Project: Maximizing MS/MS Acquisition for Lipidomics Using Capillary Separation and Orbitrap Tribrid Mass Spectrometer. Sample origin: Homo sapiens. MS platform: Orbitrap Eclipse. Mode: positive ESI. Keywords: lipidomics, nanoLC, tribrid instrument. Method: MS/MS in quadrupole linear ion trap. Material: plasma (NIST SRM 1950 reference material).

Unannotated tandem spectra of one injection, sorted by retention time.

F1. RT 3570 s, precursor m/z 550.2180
221.128  0.502; 222.109  0.765; 223.094  0.639; 226.108  0.418; 227.043  0.540; 239.181  0.545; 239.925  0.857; 240.992  1.000; 301.138  0.360; 370.211  0.417

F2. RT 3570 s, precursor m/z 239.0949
57.072  0.208; 72.978  0.596; 89.098  0.212; 90.920  0.185; 149.944  0.187; 157.954  0.249; 212.052  0.235; 216.929  0.239; 222.077  1.000; 222.773  0.208

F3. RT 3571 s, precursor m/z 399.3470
56.956  0.599; 71.003  0.752; 88.049  0.763; 101.053  0.564; 102.079  0.606; 111.068  1.000; 129.032  0.793; 199.104  0.536; 215.037  0.486; 258.837  0.487

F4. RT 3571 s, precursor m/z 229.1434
68.987  0.382; 80.968  0.269; 97.047  0.248; 100.029  1.000; 100.983  0.547; 108.066  0.446; 108.870  0.351; 114.131  0.223; 184.070  0.323; 201.987  0.405

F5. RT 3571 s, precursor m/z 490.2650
99.116  1.000; 139.098  0.098; 141.937  0.101; 317.197  0.166; 371.192  0.159; 386.003  0.101; 401.767  0.178; 414.092  0.105; 448.190  0.107; 472.321  0.199

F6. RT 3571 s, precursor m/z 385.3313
72.951  0.123; 91.037  0.140; 99.105  0.353; 149.059  0.194; 167.019  0.122; 221.137  0.400; 225.031  1.000; 227.039  0.115; 239.048  0.448; 299.039  0.224

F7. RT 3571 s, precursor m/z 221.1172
72.973  0.755; 73.966  0.374; 87.036  0.068; 91.033  0.766; 92.018  0.462; 105.130  0.053; 166.045  0.042; 204.071  1.000; 206.976  0.044; 208.121  0.054

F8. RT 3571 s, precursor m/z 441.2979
80.891  0.059; 99.038  1.000; 100.043  0.349; 216.963  0.057; 334.910  0.104; 341.942  0.061; 352.220  0.084; 352.889  0.121; 353.272  0.243; 386.391  0.062

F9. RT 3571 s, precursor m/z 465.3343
167.887  0.207; 223.139  0.344; 258.165  0.182; 306.946  0.305; 360.844  0.191; 362.958  1.000; 393.072  0.188; 431.101  0.164; 433.476  0.234; 449.220  0.195

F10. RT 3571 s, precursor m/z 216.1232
88.079  0.481; 121.148  0.281; 122.978  0.739; 134.108  0.178; 137.998  0.154; 160.017  0.311; 170.025  0.258; 181.145  0.159; 187.936  0.551; 216.126  1.000

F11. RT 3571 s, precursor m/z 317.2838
55.002  0.477; 109.108  0.595; 110.893  0.605; 118.948  0.542; 133.104  0.812; 135.058  1.000; 139.036  0.562; 186.048  0.530; 198.842  0.489; 220.935  0.580

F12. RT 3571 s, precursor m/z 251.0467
56.984  0.512; 58.996  1.000; 59.920  0.288; 149.987  0.214; 193.080  0.274; 196.124  0.546; 207.144  0.145; 224.150  0.216; 234.053  0.232; 235.010  0.600

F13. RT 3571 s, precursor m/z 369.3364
73.047  0.075; 91.022  0.054; 149.068  0.937; 167.062  0.860; 225.097  0.069; 281.071  0.202; 299.019  1.000; 327.072  0.610

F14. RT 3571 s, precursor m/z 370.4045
91.099  0.116; 149.035  0.920; 149.959  0.671; 167.120  0.838; 168.031  0.590; 281.938  0.217; 284.083  0.142; 299.160  0.389; 300.001  1.000; 328.087  0.450

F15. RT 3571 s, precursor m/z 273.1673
57.007  0.484; 97.045  0.487; 123.114  0.440; 135.094  0.426; 179.222  0.389; 197.010  0.403; 219.144  0.484; 228.917  0.384; 256.849  0.501; 257.182  1.000

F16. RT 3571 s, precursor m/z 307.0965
56.946  0.611; 58.959  0.576; 73.078  0.185; 97.097  0.192; 101.020  1.000; 120.888  0.213; 213.939  0.400; 231.101  0.211; 248.931  0.269; 291.256  0.197

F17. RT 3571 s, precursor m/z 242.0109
56.968  0.208; 85.981  0.493; 88.049  0.285; 113.978  0.377; 126.081  0.219; 157.933  1.000; 159.987  0.385; 176.014  0.270; 213.988  0.338; 216.039  0.585

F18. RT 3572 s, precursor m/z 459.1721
149.010  1.000; 166.960  0.669; 221.028  0.707; 222.192  0.406; 225.040  0.959; 226.026  0.914; 238.977  0.802; 239.925  0.689; 299.055  0.724; 299.937  0.761

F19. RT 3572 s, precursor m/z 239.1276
57.029  0.167; 73.007  0.568; 88.997  0.391; 90.958  0.544; 95.103  0.133; 96.965  0.137; 105.033  0.372; 123.007  0.241; 133.031  0.150; 221.071  1.000

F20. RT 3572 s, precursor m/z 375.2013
75.072  0.173; 80.984  0.187; 98.921  1.000; 259.055  0.164; 286.951  0.392; 287.261  0.161; 289.032  0.208; 303.122  0.176; 339.371  0.292; 358.847  0.172

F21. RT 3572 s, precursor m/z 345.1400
86.960  0.243; 99.023  0.620; 107.962  0.191; 111.108  0.264; 111.995  0.151; 205.001  0.406; 215.055  0.169; 222.120  1.000; 223.112  0.648; 328.146  0.312

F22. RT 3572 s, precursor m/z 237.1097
56.980  0.375; 59.000  1.000; 68.917  0.293; 83.028  0.387; 94.973  0.359; 107.147  0.571; 119.032  0.321; 121.044  0.426; 134.959  0.316; 137.079  0.384

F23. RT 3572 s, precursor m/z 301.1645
54.994  0.292; 99.065  0.274; 113.143  0.361; 126.094  0.381; 214.938  0.397; 242.030  1.000; 254.941  0.694; 259.989  0.447; 283.287  0.355; 284.821  0.271

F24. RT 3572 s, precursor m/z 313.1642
54.903  0.658; 81.018  0.375; 91.006  1.000; 92.042  0.557; 99.120  0.075; 149.002  0.474; 149.926  0.266; 225.125  0.848

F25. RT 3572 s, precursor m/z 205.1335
54.947  0.101; 83.045  0.097; 87.085  0.241; 121.094  0.168; 123.034  0.198; 135.114  0.103; 144.963  0.132; 149.033  1.000; 163.950  0.154; 187.110  0.254

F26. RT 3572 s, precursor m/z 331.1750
56.906  0.069; 99.056  0.334; 106.973  0.064; 107.945  0.126; 109.066  0.113; 149.045  1.000; 168.928  0.068; 234.030  0.104; 273.884  0.068; 314.305  0.090

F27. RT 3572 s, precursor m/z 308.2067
56.890  0.331; 58.931  0.319; 72.912  0.178; 87.027  0.128; 99.095  0.137; 100.964  1.000; 121.085  0.220; 122.053  0.217; 132.994  0.154; 249.016  0.160

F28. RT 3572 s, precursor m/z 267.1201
57.024  0.969; 69.010  0.546; 81.065  0.540; 83.020  0.613; 84.877  0.737; 97.100  0.574; 98.958  1.000; 149.108  0.516; 244.005  0.496; 249.076  0.690

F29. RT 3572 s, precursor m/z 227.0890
55.040  1.000; 72.960  0.195; 83.083  0.512; 209.199  0.055

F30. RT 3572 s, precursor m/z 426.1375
57.004  0.089; 71.033  0.139; 121.049  0.102; 139.068  0.290; 185.048  0.258; 203.116  1.000

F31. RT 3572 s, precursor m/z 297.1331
57.012  0.366; 72.955  0.532; 83.082  0.629; 98.997  0.645; 181.848  0.386; 226.000  1.000; 226.808  0.323; 228.105  0.565; 281.901  0.450; 283.979  0.858

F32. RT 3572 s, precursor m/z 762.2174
80.905  1.000; 211.076  0.686; 301.038  0.823; 355.150  0.910; 418.095  0.762; 449.048  0.747; 514.022  0.970; 603.485  0.857; 685.904  0.743; 715.713  0.735

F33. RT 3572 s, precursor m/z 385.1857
73.016  0.182; 91.009  0.203; 149.054  0.218; 221.970  0.228; 225.143  0.588; 226.064  1.000; 239.164  0.336; 240.107  0.238; 299.143  0.235; 299.993  0.238

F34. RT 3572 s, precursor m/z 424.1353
56.941  0.342; 70.987  0.437; 96.997  0.356; 98.966  1.000; 227.198  0.295; 272.723  0.320; 273.239  0.317; 353.093  0.404; 365.304  0.514; 379.139  0.548

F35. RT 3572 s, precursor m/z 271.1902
54.921  0.285; 57.064  0.606; 95.118  0.284; 97.133  0.226; 98.945  0.284; 130.092  0.202; 142.132  1.000; 175.093  0.220; 228.996  0.704; 253.044  0.398

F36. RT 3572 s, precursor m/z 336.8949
59.033  0.247; 83.105  0.325; 87.077  1.000; 108.913  0.216; 142.040  0.213; 161.010  0.242; 189.044  0.206; 235.001  0.191; 291.178  0.406; 309.160  0.332

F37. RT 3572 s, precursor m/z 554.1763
222.006  0.447; 223.113  1.000; 225.089  0.604; 226.917  0.313; 239.017  0.530; 240.072  0.361; 241.130  0.556; 296.988  0.326; 355.092  0.748; 359.041  0.324

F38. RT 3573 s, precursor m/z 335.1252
85.072  0.209; 91.022  0.115; 105.101  0.136; 106.985  0.145; 120.979  0.485; 149.026  1.000; 151.115  0.106; 241.205  0.340; 289.259  0.112; 299.227  0.142

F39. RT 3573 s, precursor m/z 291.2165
58.891  0.614; 69.066  0.398; 109.128  0.315; 120.992  1.000; 137.100  0.401; 151.032  0.316; 173.083  0.294; 188.906  0.294; 216.965  0.333; 273.071  0.818

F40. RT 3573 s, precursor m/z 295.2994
72.921  0.219; 91.070  0.231; 225.022  1.000; 227.023  0.159

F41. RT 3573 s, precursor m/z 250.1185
58.894  0.555; 79.001  0.575; 81.010  0.950; 88.085  0.495; 98.878  0.591; 101.090  1.000; 194.163  0.459; 204.031  0.757; 205.802  0.595; 232.073  0.870

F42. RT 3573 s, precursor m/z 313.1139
54.891  0.525; 81.066  0.275; 91.090  1.000; 92.057  0.542; 99.041  0.084; 148.910  0.358; 149.930  0.311; 225.085  0.621; 225.967  0.051

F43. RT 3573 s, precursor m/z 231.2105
95.052  0.777; 114.931  0.697; 119.022  0.608; 120.995  0.606; 157.082  0.539; 161.062  1.000; 171.090  0.497; 175.140  0.484; 189.090  0.684; 213.067  0.905

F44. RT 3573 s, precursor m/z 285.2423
56.970  0.584; 88.085  0.532; 99.060  0.452; 142.093  0.463; 143.027  0.288; 144.006  0.533; 159.929  0.468; 160.988  0.285; 215.986  0.675; 268.922  1.000

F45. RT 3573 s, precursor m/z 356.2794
57.041  0.168; 72.962  0.654; 73.982  0.199; 91.088  0.655; 91.991  0.201; 160.988  0.145; 177.085  0.154; 249.142  0.181; 284.841  0.346; 285.997  1.000

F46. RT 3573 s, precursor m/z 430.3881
90.917  0.212; 140.096  0.143; 149.078  0.198; 149.930  0.134; 166.910  0.338; 204.160  0.263; 205.098  0.147; 216.161  0.160; 359.146  0.206; 360.025  1.000

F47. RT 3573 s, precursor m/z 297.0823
56.951  0.328; 71.051  0.123; 90.988  0.136; 109.115  0.182; 111.042  0.181; 227.208  0.130; 229.155  0.221; 280.935  1.000; 283.068  0.764; 285.145  0.172

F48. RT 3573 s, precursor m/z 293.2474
57.005  0.127; 70.891  0.057; 84.987  0.060; 101.015  1.000; 109.136  0.057; 122.999  0.084; 149.002  0.131; 181.068  0.063; 219.147  0.062; 250.946  0.063

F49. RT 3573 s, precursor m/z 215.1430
54.952  0.133; 56.920  0.128; 95.051  0.133; 100.072  0.204; 111.097  0.143; 120.989  1.000; 123.127  0.194; 126.886  0.167; 180.020  0.225; 197.015  0.151

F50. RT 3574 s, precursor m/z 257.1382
56.953  1.000; 68.995  0.458; 80.981  0.219; 83.120  0.283; 97.053  0.351; 107.982  0.565; 132.995  0.211; 136.046  0.567; 142.028  0.365; 201.024  0.218

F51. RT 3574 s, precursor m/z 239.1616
44.957  0.212; 73.004  0.221; 91.061  0.387; 92.053  0.300; 111.047  0.141; 116.887  0.141; 133.048  0.215; 158.113  0.182; 194.934  0.207; 222.045  1.000

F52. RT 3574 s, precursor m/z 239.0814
56.892  0.243; 73.009  0.397; 83.103  0.113; 89.101  0.371; 90.994  0.680; 105.044  0.262; 109.050  0.116; 123.112  0.109; 133.051  0.121; 221.011  1.000

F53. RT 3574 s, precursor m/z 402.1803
99.036  1.000; 171.119  0.385; 221.099  0.463; 222.163  0.392; 225.016  0.728; 226.033  0.939; 239.067  0.471; 240.238  0.346; 296.141  0.807; 300.168  0.342

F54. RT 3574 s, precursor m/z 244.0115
54.998  0.135; 69.000  0.422; 83.097  0.186; 97.036  0.232; 109.104  0.171; 111.042  0.158; 115.062  1.000; 161.893  0.426; 205.043  0.119; 217.994  0.223

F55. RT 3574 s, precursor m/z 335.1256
71.101  1.000; 85.007  0.392; 95.085  0.454; 119.840  0.576; 161.058  0.400; 199.080  0.578; 209.241  0.448; 237.120  0.405; 259.286  0.406; 294.329  0.836

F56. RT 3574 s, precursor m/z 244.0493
54.931  0.851; 72.935  0.243; 83.077  1.000; 84.971  0.146; 111.968  0.124; 131.924  0.076; 159.991  0.496; 161.980  0.077; 216.155  0.185; 226.128  0.117

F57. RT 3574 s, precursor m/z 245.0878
54.942  0.283; 83.003  0.213; 99.131  0.193; 145.010  0.557; 160.973  0.360; 162.908  1.000; 204.004  0.731; 216.991  0.450; 222.058  0.443; 245.090  0.417

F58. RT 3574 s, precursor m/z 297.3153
57.056  0.396; 68.988  0.187; 73.074  0.181; 81.025  0.198; 91.000  0.296; 93.024  0.197; 224.924  0.272; 225.976  0.229; 226.981  1.000; 283.066  0.141

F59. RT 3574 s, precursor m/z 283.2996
54.914  0.104; 142.028  1.000

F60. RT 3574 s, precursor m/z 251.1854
56.954  0.473; 58.936  1.000; 59.903  0.575; 101.066  0.248; 151.980  0.202; 193.112  0.191; 196.097  0.501; 223.956  0.194; 234.029  0.310; 235.194  0.641
